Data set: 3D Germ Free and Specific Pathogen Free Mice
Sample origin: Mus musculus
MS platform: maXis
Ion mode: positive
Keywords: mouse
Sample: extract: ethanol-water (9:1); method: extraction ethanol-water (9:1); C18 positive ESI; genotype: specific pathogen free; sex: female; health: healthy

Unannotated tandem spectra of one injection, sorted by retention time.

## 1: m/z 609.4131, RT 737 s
# intense (> 40 %)
609.414
# moderate (10–40 %)
135.003 145.084 158.965 190.965 227.122 267.083 275.164 290.070 606.428

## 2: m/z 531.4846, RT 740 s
# intense (> 40 %)
531.482
# moderate (10–40 %)
119.999 136.048 226.961 261.122 277.099 299.961 303.670 379.805 487.378

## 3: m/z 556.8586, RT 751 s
# intense (> 40 %)
208.135 216.924 218.920 226.954 553.874
# moderate (10–40 %)
89.059 297.206 350.271 364.900 536.858

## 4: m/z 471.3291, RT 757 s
# intense (> 40 %)
471.328
# moderate (10–40 %)
132.994 134.998 137.131 236.992 266.981 295.208 438.317 463.284 469.372

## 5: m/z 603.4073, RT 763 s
# intense (> 40 %)
603.406
# moderate (10–40 %)
158.975 162.992 177.159 184.969 300.291 337.064 343.206 366.047 465.001

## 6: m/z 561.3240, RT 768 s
# intense (> 40 %)
559.382 559.517 561.326
# moderate (10–40 %)
104.994 228.994 254.985 265.969 426.972 515.330 559.343

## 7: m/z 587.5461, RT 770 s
# intense (> 40 %)
587.547
# moderate (10–40 %)
80.951 90.975 152.053 158.964 184.985 216.925 226.954 324.909 585.442

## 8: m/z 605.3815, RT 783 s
# intense (> 40 %)
537.395 603.404
# moderate (10–40 %)
89.061 203.129 242.288 342.340 419.281 538.394 593.777 603.496

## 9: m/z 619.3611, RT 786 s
# intense (> 40 %)
619.366
# moderate (10–40 %)
162.931 182.947 409.144 537.390 553.438 573.355 577.332 588.879 617.417

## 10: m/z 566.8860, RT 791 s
# intense (> 40 %)
158.964 226.951
# moderate (10–40 %)
90.975 100.116 133.092 150.023 310.318
# faint (≤ 10 %)
75.908 227.953 362.984

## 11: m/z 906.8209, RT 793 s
# intense (> 40 %)
226.952 362.924 430.912 498.904 566.888
# moderate (10–40 %)
140.068 158.964 294.936 295.938 702.868
